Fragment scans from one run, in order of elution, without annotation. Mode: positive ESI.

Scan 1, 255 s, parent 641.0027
s (> 25 %) | 602.019
m (5–25 %) | 318.986, 622.018, 582.010, 640.994, 527.717, 479.257, 603.023, 327.063, 518.014

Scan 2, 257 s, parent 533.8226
s (> 25 %) | 133.082, 102.065
m (5–25 %) | 191.102, 131.057, 409.147, 144.077, 391.164, 393.218, 135.087, 378.943

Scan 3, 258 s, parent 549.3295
s (> 25 %) | 177.111, 133.082, 227.111
m (5–25 %) | 186.957, 481.264, 283.170, 221.138, 111.070, 159.100, 438.241

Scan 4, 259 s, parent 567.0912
s (> 25 %) | 133.086, 177.111, 102.067, 124.077, 221.138
m (5–25 %) | 131.068, 188.103, 199.126, 134.095, 155.094

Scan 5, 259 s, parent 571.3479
s (> 25 %) | 133.082, 177.111
m (5–25 %) | 124.069, 103.020, 113.059, 139.076, 188.109, 331.669, 214.056, 251.065

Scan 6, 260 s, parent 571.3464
s (> 25 %) | 133.084, 155.096
m (5–25 %) | 479.252, 118.915, 199.120, 175.094, 177.112, 394.819, 453.177, 124.076

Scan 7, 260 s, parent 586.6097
s (> 25 %) | 177.109, 133.084, 558.014
m (5–25 %) | 166.093, 309.187, 221.133, 175.074, 144.075, 178.122, 353.054

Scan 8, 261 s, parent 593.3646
s (> 25 %) | 133.085, 177.110, 102.066, 166.088, 221.138
m (5–25 %) | 175.101, 178.113, 133.154, 591.295, 124.084

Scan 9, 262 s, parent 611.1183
s (> 25 %) | 133.085, 177.110
m (5–25 %) | 102.066, 130.047, 221.136, 159.101, 165.090, 174.075, 124.070, 191.041

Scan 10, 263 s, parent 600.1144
s (> 25 %) | 133.083, 177.115
m (5–25 %) | 117.089, 199.122, 118.091, 196.082, 515.208, 194.981, 159.075, 221.130

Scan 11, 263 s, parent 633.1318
s (> 25 %) | 133.082, 177.110, 124.078
m (5–25 %) | 265.159, 144.073, 188.098, 155.097, 159.099, 117.090, 102.065

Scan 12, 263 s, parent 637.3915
s (> 25 %) | 133.084, 177.109, 602.018, 221.138, 166.087, 102.064
m (5–25 %) | 124.080, 144.074, 179.027, 203.100

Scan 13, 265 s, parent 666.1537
s (> 25 %) | 622.027
m (5–25 %) | 623.030, 133.084, 177.110, 221.133
w (≤ 5 %) | 117.088

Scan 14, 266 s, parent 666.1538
s (> 25 %) | 622.028
m (5–25 %) | 133.084, 623.037, 177.110, 102.065, 124.078, 221.137

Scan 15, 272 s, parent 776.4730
s (> 25 %) | 133.084, 177.114
m (5–25 %) | 221.135, 691.629, 159.098, 178.123, 302.092, 644.021, 622.042, 623.332

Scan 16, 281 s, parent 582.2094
s (> 25 %) | 133.085, 177.109, 102.068, 130.047
m (5–25 %) | 175.096, 240.112, 123.070, 569.297, 437.236, 233.075

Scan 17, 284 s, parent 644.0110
s (> 25 %) | 644.006, 602.018, 133.083, 177.114, 639.971
m (5–25 %) | 209.065, 159.105, 207.052, 539.999, 102.067

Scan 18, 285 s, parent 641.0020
s (> 25 %) | 602.027, 641.003, 540.193, 540.008
m (5–25 %) | 177.109, 350.944, 133.093, 619.953, 505.926, 102.063

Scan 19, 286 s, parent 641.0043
s (> 25 %) | 602.015
m (5–25 %) | 641.002, 116.067, 266.065, 507.116, 546.413, 133.082, 539.987, 268.926, 559.102

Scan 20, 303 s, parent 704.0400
s (> 25 %) | 644.012
m (5–25 %) | 645.007, 274.267, 601.954, 248.954, 207.123, 638.980, 414.695, 170.111, 577.977

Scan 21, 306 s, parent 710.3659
s (> 25 %) | 354.257, 456.218, 355.263, 156.074, 539.281, 452.704, 437.299, 384.193, 540.267
m (5–25 %) | 348.157

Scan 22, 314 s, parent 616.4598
s (> 25 %) | 413.991, 477.989, 144.072, 284.129, 290.007, 360.991, 400.266, 276.921, 497.140, 440.904

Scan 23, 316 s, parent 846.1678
s (> 25 %) | 644.008, 645.003
m (5–25 %) | 225.144, 622.039, 587.002, 435.142, 623.042, 778.041, 128.978, 344.985

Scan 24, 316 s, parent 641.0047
s (> 25 %) | 602.019, 603.032, 601.949
m (5–25 %) | 367.064, 582.039, 412.735, 379.956, 404.867, 300.981, 172.911

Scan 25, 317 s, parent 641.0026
s (> 25 %) | 602.019
m (5–25 %) | 640.999, 603.035, 146.092, 630.989, 312.258, 222.165, 479.977, 590.197, 377.857

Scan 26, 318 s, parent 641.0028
s (> 25 %) | 602.024
m (5–25 %) | 603.046, 630.994, 517.799, 337.171, 266.883, 524.233, 146.020, 635.390, 217.077

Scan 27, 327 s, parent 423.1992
s (> 25 %) | 423.193
m (5–25 %) | 327.185, 109.015, 216.173, 234.873, 188.119, 355.129, 336.155, 310.097, 276.947

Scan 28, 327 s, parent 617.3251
s (> 25 %) | 540.009, 477.999, 558.017, 393.970, 240.171, 125.989, 157.100
m (5–25 %) | 402.911, 415.988, 413.978

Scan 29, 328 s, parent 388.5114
s (> 25 %) | 280.067, 119.047, 105.070, 354.116, 121.060, 209.111, 98.977, 343.210, 175.032, 333.079

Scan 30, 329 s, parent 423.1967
s (> 25 %) | 423.197
m (5–25 %) | 134.109, 204.062, 331.213, 295.243, 291.107, 216.989, 271.051, 133.103, 277.141

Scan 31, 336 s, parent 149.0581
s (> 25 %) | 105.033
m (5–25 %) | 149.059, 131.035, 98.236

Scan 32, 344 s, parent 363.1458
s (> 25 %) | 335.152, 353.169, 317.138
m (5–25 %) | 336.153, 318.142, 353.309, 275.970, 291.174, 324.060, 288.110

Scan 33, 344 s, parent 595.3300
s (> 25 %) | 335.149, 317.140, 353.165
m (5–25 %) | 318.143, 336.152, 395.179, 305.138, 317.087, 351.136, 354.159

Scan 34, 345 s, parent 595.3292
s (> 25 %) | 317.139, 335.153, 353.161
m (5–25 %) | 318.163, 336.170, 559.409, 477.988, 297.100, 335.255, 246.138

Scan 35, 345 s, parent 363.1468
s (> 25 %) | 317.144, 335.155, 353.164
m (5–25 %) | 317.111, 318.206, 202.105, 285.152, 218.862, 95.083, 133.098

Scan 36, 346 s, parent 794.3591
s (> 25 %) | 794.364, 734.324, 292.201, 674.328
m (5–25 %) | 675.309, 735.330, 215.014, 629.073, 356.202, 181.084

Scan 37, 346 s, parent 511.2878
s (> 25 %) | 511.287
m (5–25 %) | 107.064, 166.871, 179.092, 225.112
w (≤ 5 %) | 385.128, 416.947, 247.105, 357.089, 292.909

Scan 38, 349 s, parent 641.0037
s (> 25 %) | 602.019
m (5–25 %) | 641.001, 404.246, 539.992, 622.056, 326.221, 355.208, 300.984, 137.090, 177.112

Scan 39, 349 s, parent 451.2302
s (> 25 %) | 353.249, 106.064, 350.189, 324.208, 354.259, 325.208, 149.068
m (5–25 %) | 100.112, 132.044, 351.191

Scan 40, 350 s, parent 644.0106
s (> 25 %) | 602.028, 644.016
m (5–25 %) | 371.201, 622.049, 165.944, 191.930, 437.265, 383.235, 290.988, 227.903

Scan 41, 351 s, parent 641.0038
s (> 25 %) | 602.016, 603.029, 639.302, 562.008, 291.126, 350.913, 241.046, 483.096
m (5–25 %) | 185.048, 614.974

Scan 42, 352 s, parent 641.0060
s (> 25 %) | 602.018, 639.287
m (5–25 %) | 329.046, 637.975, 313.278, 517.998, 177.105, 578.321, 339.127, 602.105

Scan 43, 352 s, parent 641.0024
s (> 25 %) | 602.025, 255.085, 622.034, 344.887, 585.333, 141.089, 357.047, 518.029, 178.114, 310.994

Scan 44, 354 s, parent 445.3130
s (> 25 %) | 445.309
m (5–25 %) | 193.019, 335.203, 252.977, 359.133, 175.016, 147.986, 363.193, 157.965, 146.089

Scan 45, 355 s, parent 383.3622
s (> 25 %) | 383.361, 366.334
m (5–25 %) | 197.048, 301.008, 160.989, 147.111, 128.986, 239.141, 316.234, 140.102

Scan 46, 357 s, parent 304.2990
s (> 25 %) | 212.233, 304.295
m (5–25 %) | 213.239
w (≤ 5 %) | 220.863, 176.890, 121.084, 220.169, 162.085, 173.091, 133.983

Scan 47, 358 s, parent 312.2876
s (> 25 %) | 266.281, 267.284
m (5–25 %) | 95.092, 109.098, 170.194, 233.104, 121.101, 256.886, 141.071, 236.101

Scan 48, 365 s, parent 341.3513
s (> 25 %) | 324.321, 341.349, 256.259
m (5–25 %) | 325.326, 103.116, 239.232, 257.270, 240.238, 123.118
w (≤ 5 %) | 135.133

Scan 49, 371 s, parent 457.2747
s (> 25 %) | 457.274
m (5–25 %) | 341.205, 125.094, 374.311, 207.013, 301.156, 393.815, 368.056, 174.074
w (≤ 5 %) | 358.162

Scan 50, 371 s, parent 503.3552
s (> 25 %) | 503.354
m (5–25 %) | 418.150, 241.053, 385.441, 239.102, 141.087, 237.057, 478.130, 233.928, 377.264

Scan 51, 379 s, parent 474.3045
s (> 25 %) | 129.052, 211.131, 229.141, 111.040, 101.056
m (5–25 %) | 457.276, 147.063, 329.226, 212.138, 141.087

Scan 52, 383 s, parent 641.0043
s (> 25 %) | 602.014, 305.151, 551.008, 606.080, 145.001, 298.054, 393.968, 355.278, 506.106
m (5–25 %) | 589.303

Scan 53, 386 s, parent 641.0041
s (> 25 %) | 602.017, 365.133, 574.161, 547.322, 279.170, 596.116, 313.100, 280.055, 497.024
m (5–25 %) | 177.116

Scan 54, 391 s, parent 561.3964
s (> 25 %) | 561.392
m (5–25 %) | 126.053, 540.122, 144.063, 138.053, 204.089, 474.227, 139.053, 295.161, 390.274

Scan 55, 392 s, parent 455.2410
s (> 25 %) | 455.238
m (5–25 %) | 203.060, 309.170, 216.934, 394.252, 318.859, 273.161, 257.072, 116.069, 193.007

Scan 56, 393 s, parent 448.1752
s (> 25 %) | 404.183
m (5–25 %) | 405.184, 232.039, 448.170, 404.229, 314.041, 290.172, 155.007, 295.108, 356.169

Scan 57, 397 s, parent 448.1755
s (> 25 %) | 448.173, 404.186
m (5–25 %) | 405.187, 175.090, 446.248, 341.052, 406.174, 199.100, 408.057
w (≤ 5 %) | 171.056

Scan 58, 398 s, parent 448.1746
s (> 25 %) | 448.176, 404.186, 405.189
m (5–25 %) | 173.136, 179.018, 157.029, 185.142, 404.409, 185.078, 242.978

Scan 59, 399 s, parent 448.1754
s (> 25 %) | 448.180, 404.186, 173.129
m (5–25 %) | 255.209, 191.140, 405.187
w (≤ 5 %) | 185.132, 107.049, 159.075, 119.063

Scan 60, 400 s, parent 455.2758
s (> 25 %) | 455.275
m (5–25 %) | 173.132, 393.191, 394.202, 357.169, 309.204, 339.172, 289.104, 174.066, 186.138

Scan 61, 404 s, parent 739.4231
s (> 25 %) | 739.420
m (5–25 %) | 448.173, 283.265, 182.058, 474.364, 307.267, 301.145, 132.086, 310.180, 737.496

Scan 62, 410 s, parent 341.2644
s (> 25 %) | 191.141, 341.265
m (5–25 %) | 175.111, 132.104, 135.077, 193.147, 325.213, 171.039, 192.147
w (≤ 5 %) | 283.167

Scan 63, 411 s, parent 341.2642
s (> 25 %) | 191.141
m (5–25 %) | 341.262, 192.144, 191.108, 165.971, 191.183, 164.113, 136.897, 232.798
w (≤ 5 %) | 194.131

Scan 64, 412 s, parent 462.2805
s (> 25 %) | 462.280, 181.117, 350.167, 402.268
m (5–25 %) | 208.133, 268.124, 418.199, 183.187, 167.985, 194.050

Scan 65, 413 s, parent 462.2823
s (> 25 %) | 462.278, 181.121, 402.258, 163.118, 208.133
m (5–25 %) | 216.103, 264.012, 210.140, 222.073, 350.116

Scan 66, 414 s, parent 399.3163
s (> 25 %) | 115.960, 162.946, 331.185, 134.090, 302.149, 376.165, 106.064, 116.969, 223.101, 315.181

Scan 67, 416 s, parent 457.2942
s (> 25 %) | 457.292
m (5–25 %) | 224.128, 121.059, 338.222, 177.162, 154.109, 137.095, 229.089, 197.108
w (≤ 5 %) | 431.373

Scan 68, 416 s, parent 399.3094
s (> 25 %) | 399.305
m (5–25 %) | 115.957, 393.210, 220.189, 229.922, 219.099
w (≤ 5 %) | 209.061, 216.105, 250.017, 397.231

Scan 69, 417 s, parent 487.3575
s (> 25 %) | 487.358
m (5–25 %) | 130.070, 347.221, 228.108, 121.086, 171.094, 414.198, 383.150, 315.021, 357.170

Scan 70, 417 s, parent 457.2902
s (> 25 %) | 457.296
m (5–25 %) | 119.060, 179.027, 413.281, 303.128, 105.067, 156.101, 230.078, 377.226, 192.847

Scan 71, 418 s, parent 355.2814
s (> 25 %) | 355.280
m (5–25 %) | 113.079, 189.127, 137.091, 118.069, 133.046, 217.085, 129.987, 97.044, 144.091

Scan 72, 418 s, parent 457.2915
s (> 25 %) | 457.293
m (5–25 %) | 343.232, 329.934, 269.114, 313.200, 208.133, 415.232, 244.132, 162.964, 323.307

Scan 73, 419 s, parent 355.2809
s (> 25 %) | 355.284
m (5–25 %) | 175.118, 179.108, 279.159, 238.161, 307.116, 300.049, 338.347, 267.128, 155.107

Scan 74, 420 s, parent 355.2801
s (> 25 %) | 355.277, 314.282
m (5–25 %) | 97.064, 111.065, 316.118, 99.063, 200.119, 221.133, 115.072, 129.063

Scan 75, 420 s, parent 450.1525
s (> 25 %) | 135.078, 450.155
m (5–25 %) | 97.989, 136.081, 316.080, 227.106, 235.185, 136.096, 107.045, 303.237

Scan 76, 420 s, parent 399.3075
s (> 25 %) | 399.309
m (5–25 %) | 285.103, 134.977, 397.240, 126.967, 307.983, 227.990, 339.144, 241.019, 393.956

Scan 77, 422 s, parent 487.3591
s (> 25 %) | 487.361
m (5–25 %) | 105.070, 133.093, 279.011, 391.041, 377.255, 141.966, 268.196, 440.241, 377.209

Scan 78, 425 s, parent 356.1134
s (> 25 %) | 356.110, 133.061, 300.052, 175.109, 189.124
m (5–25 %) | 134.069, 147.077, 148.017, 162.031, 322.121

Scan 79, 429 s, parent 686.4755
s (> 25 %) | 142.023, 668.461, 669.476
m (5–25 %) | 650.448, 163.145, 343.222, 149.133, 651.451, 668.540, 483.193

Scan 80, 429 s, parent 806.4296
s (> 25 %) | 746.412, 256.952, 266.190, 398.911, 686.278, 724.781, 175.139, 500.207, 115.079, 155.081

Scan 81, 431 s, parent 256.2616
s (> 25 %) | 256.260
m (5–25 %) | 102.090, 153.127, 139.109, 159.113
w (≤ 5 %) | 146.057, 133.090, 97.074, 132.937, 200.194

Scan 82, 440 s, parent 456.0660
s (> 25 %) | 207.003, 289.079, 272.051, 255.092
m (5–25 %) | 179.994, 207.998, 148.020, 256.099, 290.082, 154.064

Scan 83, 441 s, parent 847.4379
s (> 25 %) | 847.437
w (≤ 5 %) | 558.198, 212.138, 312.291, 782.360, 343.187, 602.780, 264.120, 797.938, 423.277

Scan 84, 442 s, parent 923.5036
s (> 25 %) | 923.497
m (5–25 %) | 304.264, 238.960
w (≤ 5 %) | 593.430, 642.371, 384.182, 921.998, 487.109, 677.332, 208.992

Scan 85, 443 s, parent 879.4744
s (> 25 %) | 879.472
m (5–25 %) | 518.204, 641.376, 455.286, 462.204, 238.042, 426.736, 679.360, 708.979, 576.478

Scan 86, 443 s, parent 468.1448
s (> 25 %) | 468.145, 105.069, 364.081, 368.350, 365.088, 209.096, 287.138
m (5–25 %) | 311.293, 286.041, 173.130

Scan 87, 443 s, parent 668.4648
s (> 25 %) | 622.030, 142.025, 650.457
m (5–25 %) | 632.451, 203.184, 623.030, 393.973, 362.203, 404.170, 455.998

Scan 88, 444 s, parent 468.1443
s (> 25 %) | 364.082, 468.143, 105.069, 311.295, 368.353
m (5–25 %) | 287.138, 286.031, 167.988, 366.085, 365.086

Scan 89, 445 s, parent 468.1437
s (> 25 %) | 468.142, 105.066, 364.083
m (5–25 %) | 311.293, 368.350, 390.107, 365.075, 286.030, 224.122, 166.979

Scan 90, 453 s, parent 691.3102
s (> 25 %) | 691.311
m (5–25 %) | 569.461, 616.744, 424.178, 209.077
w (≤ 5 %) | 309.125, 397.221, 602.011, 284.147, 423.218

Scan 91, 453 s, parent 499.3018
s (> 25 %) | 499.305
m (5–25 %) | 236.132, 181.123, 283.108, 161.126, 316.179, 135.073, 496.265, 170.081, 217.087

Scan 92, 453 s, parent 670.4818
s (> 25 %) | 652.467, 142.025, 653.472, 634.452
m (5–25 %) | 622.023, 613.278, 369.183, 142.004, 635.460, 593.440

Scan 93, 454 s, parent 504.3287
s (> 25 %) | 504.334, 197.080
m (5–25 %) | 392.205, 236.126, 502.313, 237.125, 165.085, 388.253, 446.305, 369.810

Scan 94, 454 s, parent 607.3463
s (> 25 %) | 607.345
w (≤ 5 %) | 379.168, 435.199, 436.198, 604.675, 337.022, 419.286, 420.187, 592.566, 414.211

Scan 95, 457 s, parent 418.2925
s (> 25 %) | 418.292
m (5–25 %) | 306.164, 137.055, 127.078, 250.090, 226.160, 183.063, 304.128, 379.272, 283.260

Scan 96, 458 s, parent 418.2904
s (> 25 %) | 418.289
m (5–25 %) | 306.170, 239.057, 138.063, 286.045, 415.340, 260.014, 161.111, 262.088, 239.137

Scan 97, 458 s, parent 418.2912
s (> 25 %) | 418.294
m (5–25 %) | 306.165, 119.050, 316.081, 149.981
w (≤ 5 %) | 109.064, 105.074, 364.084, 136.111, 342.102

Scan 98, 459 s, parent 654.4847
s (> 25 %) | 618.468, 126.032, 636.466
m (5–25 %) | 619.470, 637.477, 283.246, 637.327, 637.434, 121.144, 638.516

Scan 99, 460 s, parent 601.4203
s (> 25 %) | 389.250, 117.087, 543.370, 409.269, 175.129, 483.355, 473.280, 331.213, 223.145, 363.250

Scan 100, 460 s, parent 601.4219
s (> 25 %) | 505.342, 563.377, 447.291, 117.089, 543.381, 313.191, 186.131, 361.212, 97.066, 544.374

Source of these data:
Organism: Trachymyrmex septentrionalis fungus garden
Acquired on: maXis
Preparation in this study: Fungus gardens extracted with dichloromethane:methanol 2:1; UltiMate 3000 UPLC, Kinetex C18 1.7 um 50x2.1 mm column, maXis Q-TOF, ESI positive.
Material: fungus garden
Extract: dichloromethane-methanol 2:1
Method: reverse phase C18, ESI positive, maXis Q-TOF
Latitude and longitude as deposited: 34.92 N, 79.35 W
Data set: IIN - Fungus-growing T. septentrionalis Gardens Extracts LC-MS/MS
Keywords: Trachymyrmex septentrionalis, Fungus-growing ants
